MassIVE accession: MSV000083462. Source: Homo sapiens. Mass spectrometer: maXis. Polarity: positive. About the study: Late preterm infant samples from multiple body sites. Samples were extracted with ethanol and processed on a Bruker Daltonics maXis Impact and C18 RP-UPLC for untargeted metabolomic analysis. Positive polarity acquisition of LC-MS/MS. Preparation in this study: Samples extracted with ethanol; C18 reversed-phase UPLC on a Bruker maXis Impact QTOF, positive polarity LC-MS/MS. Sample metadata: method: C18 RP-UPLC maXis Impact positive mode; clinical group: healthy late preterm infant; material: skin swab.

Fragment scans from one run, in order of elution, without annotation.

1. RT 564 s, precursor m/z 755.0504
115.0802  21, 117.0925  47, 157.1249  35
175.1387  42, 186.1277  41, 215.1454  23
233.1769  30, 337.1102  22, 389.2574  65
447.2970  100, 448.3099  30, 487.3281  24
505.3400  65, 545.3751  21, 563.3846  62
621.4251  64, 679.4679  62, 737.5038  49

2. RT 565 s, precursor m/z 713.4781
87.0450  6, 108.0889  15, 115.0811  10
117.0926  12, 157.1232  10, 166.1300  8
175.1350  9, 186.1296  7, 233.1798  7
337.1079  8, 371.2483  6, 447.2964  13
467.3199  7, 505.3372  7, 563.3871  13
621.4279  7, 711.4327  15, 713.4802  100

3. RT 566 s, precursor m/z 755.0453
115.0808  40, 117.0893  31, 157.1057  38
157.1240  34, 175.1352  41, 313.2048  55
331.2142  27, 337.1082  54, 389.2599  68
447.2945  71, 505.3376  100, 563.3873  87
564.3811  34, 621.4323  73, 622.4385  36
679.4698  60, 737.5168  31, 738.5152  33

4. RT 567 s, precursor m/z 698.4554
337.1049  10, 384.3280  6, 649.4288  4
675.4484  7, 675.9485  6, 676.4676  5
698.4572  100

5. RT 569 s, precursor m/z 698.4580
337.1125  10, 384.3341  4, 385.3335  5
401.3587  6, 675.4579  8, 695.2333  4
698.4592  100

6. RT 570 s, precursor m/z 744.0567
115.0765  33, 117.0932  19, 157.1265  12
175.1371  17, 313.2010  9, 387.2413  11
389.2554  23, 445.2788  8, 447.2965  22
448.3000  8, 503.3263  12, 505.3418  16
561.3723  9, 563.3846  17, 621.4236  19
679.4664  14, 737.5102  11, 742.5059  100

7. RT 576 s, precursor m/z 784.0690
117.0932  80, 157.1046  37, 175.1347  45
186.1322  32, 329.1992  32, 331.2202  36
389.2559  100, 447.2989  72, 505.3398  56
506.3414  34, 563.3837  60, 564.3865  35
621.4304  41, 679.4744  82, 680.4673  40
725.5044  70, 725.8328  34, 737.5127  58

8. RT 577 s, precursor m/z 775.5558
115.0775  52, 117.0938  82, 157.1066  32
175.1357  60, 186.1275  31, 233.1778  41
313.2031  29, 331.2112  28, 389.2562  76
447.2995  100, 448.2980  26, 505.3405  92
563.3818  77, 564.3882  26, 621.4224  73
622.4269  26, 679.4672  67, 737.5127  39

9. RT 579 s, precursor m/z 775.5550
115.0768  45, 117.0939  74, 157.1059  31
157.1258  31, 175.1374  65, 186.1264  34
331.2124  41, 389.2549  77, 445.2814  31
447.2980  100, 448.2995  31, 503.3246  37
505.3401  75, 563.3826  81, 621.4253  71
679.4686  58, 737.5038  36, 772.0242  37

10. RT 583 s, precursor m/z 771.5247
115.0782  13, 117.0936  12, 175.1372  7
185.1199  7, 233.1745  6, 313.2024  5
389.2549  8, 445.2778  5, 447.2985  12
503.3203  7, 505.3410  8, 563.3790  8
619.4005  5, 621.4244  8, 679.4682  6
737.5107  6, 738.4995  4, 771.5226  100

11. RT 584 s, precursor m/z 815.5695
117.0914  2, 184.0773  2, 313.2004  2
337.1095  5, 389.2584  2, 447.2947  3
496.3350  2, 505.3410  3, 563.3806  2
815.5657  100

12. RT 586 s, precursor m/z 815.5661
115.0746  1, 175.1375  2, 186.1256  1
215.1509  1, 331.2193  1, 337.1097  1
338.1112  1, 389.2563  1, 447.2940  1
505.3478  1, 563.3823  2, 564.3933  1
621.4324  2, 679.4684  1, 680.4810  1
737.5106  2, 795.5430  1, 815.5670  100

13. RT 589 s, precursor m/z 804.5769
115.0774  26, 117.0935  72, 157.1071  38
157.1237  30, 175.1367  49, 186.1285  43
233.1773  32, 313.2030  33, 389.2549  72
447.2967  100, 448.3012  25, 503.3259  27
505.3402  77, 563.3812  75, 621.4241  79
679.4662  70, 737.5126  43, 795.5554  34

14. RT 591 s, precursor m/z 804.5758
115.0782  40, 117.0940  64, 157.1060  52
175.1373  50, 186.1275  31, 233.1770  31
331.2132  26, 387.2430  27, 389.2544  70
447.2986  100, 503.3304  28, 505.3394  79
563.3826  79, 621.4238  63, 679.4684  62
737.5079  48, 795.5461  28, 801.0471  35

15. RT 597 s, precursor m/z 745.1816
175.1379  3, 233.1761  4, 337.1087  5
365.1503  4, 438.3015  4, 664.0453  4
745.1830  100

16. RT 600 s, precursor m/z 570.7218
155.0802  3, 175.0707  3, 203.0978  7
232.1160  3, 233.1197  2, 247.0477  3
261.1444  3, 337.1090  4, 365.1426  3
447.2976  2, 505.3349  3, 570.7224  100

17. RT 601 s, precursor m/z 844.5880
117.0950  1, 157.1068  1, 175.1364  1
186.1252  1, 313.2029  1, 331.2099  1
337.1073  1, 389.2553  2, 445.2808  1
447.2910  3, 506.3511  1, 563.3848  2
621.4221  3, 679.4622  1, 737.5081  2
795.5516  1, 842.5856  2, 844.5882  100

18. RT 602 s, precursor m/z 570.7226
174.0738  8, 203.0917  4, 204.0917  3
209.0314  2, 232.1117  2, 233.1141  5
249.0633  3, 365.1464  3, 570.7231  100

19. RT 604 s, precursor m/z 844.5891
117.0922  1, 175.1349  1, 186.1275  1
215.1463  2, 233.1684  1, 313.2046  1
331.2148  1, 337.1061  2, 365.1435  1
389.2567  2, 447.3024  3, 563.3830  3
564.3973  1, 621.4190  1, 679.4703  1
737.5007  2, 795.5535  1, 844.5881  100

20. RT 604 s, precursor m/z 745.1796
108.0879  4, 337.0998  4, 409.2757  3
409.7712  3, 438.2941  4, 447.3001  6
554.8758  3, 737.5089  5, 745.1821  100

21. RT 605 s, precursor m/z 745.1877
157.1247  4, 233.1163  4, 505.3383  4
533.3315  4, 737.4979  4, 745.1848  100

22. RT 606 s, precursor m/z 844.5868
337.1095  3, 365.1367  2, 844.5873  100

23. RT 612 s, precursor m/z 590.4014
174.0719  2, 204.0916  1, 232.1169  2
233.1146  2, 249.0638  2, 251.0596  1
262.1364  2, 307.1097  1, 365.1458  2
447.2925  2, 505.3410  2, 563.3762  3
590.4038  100

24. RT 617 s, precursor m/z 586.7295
117.0931  37, 174.0741  50, 203.0970  32
204.0953  21, 232.1138  35, 249.0637  27
261.1355  21, 329.1816  20, 342.2199  33
351.2279  21, 380.2500  43, 389.2512  32
390.2603  21, 409.7693  22, 438.7893  32
439.2949  20, 447.3012  28, 558.0217  100

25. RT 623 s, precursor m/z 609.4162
117.0940  1, 155.0818  2, 174.0767  2
175.0731  1, 203.0934  3, 204.0908  1
232.1174  2, 249.0659  1, 261.1374  1
262.1303  1, 331.2122  1, 365.1506  1
409.2719  1, 438.2980  2, 447.2992  1
505.3368  1, 563.3832  1, 609.4155  100

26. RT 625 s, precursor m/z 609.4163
87.0459  1, 117.0919  1, 155.0827  1
174.0744  2, 203.0940  2, 204.0954  1
232.1152  2, 233.1164  2, 249.0679  2
262.1330  1, 365.1513  1, 389.2641  2
447.2929  1, 467.3135  1, 481.2406  1
505.3436  1, 597.3130  1, 609.4146  100

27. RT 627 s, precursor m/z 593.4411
81.0330  15, 87.0461  23, 99.0827  22
108.0876  100, 115.0780  24, 117.0936  53
137.1097  20, 157.1089  17, 157.1252  39
166.1292  16, 175.1357  43, 233.1770  24
291.2199  16, 331.2104  17, 389.2527  54
447.2968  51, 505.3397  53, 563.3821  48

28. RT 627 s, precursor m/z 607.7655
117.0943  32, 174.0734  100, 203.0953  58
204.0936  24, 232.1190  52, 249.0661  40
313.2021  37, 371.2371  25, 389.2524  27
438.7952  24, 447.2984  42, 467.3075  30
481.2396  30, 505.3372  58, 506.3458  31
539.2762  29, 563.3824  44, 605.4317  30

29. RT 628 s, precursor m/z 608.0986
99.0815  32, 155.0802  48, 174.0743  52
175.0746  27, 186.1274  22, 203.0963  78
232.1181  100, 233.1149  55, 261.1390  51
351.2302  26, 380.2489  28, 389.2509  46
409.2632  41, 447.2969  56, 448.3008  24
467.3134  49, 505.3422  28, 563.3817  30

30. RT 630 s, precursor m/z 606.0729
117.0937  100, 203.0975  65, 204.0932  39
232.1161  79, 261.1381  76, 313.2000  63
351.2233  48, 380.2450  55, 389.2523  66
409.2723  84, 409.7714  68, 410.2709  60
438.7931  51, 447.2949  97, 468.3217  46
496.3359  59, 525.8544  39, 563.3812  73
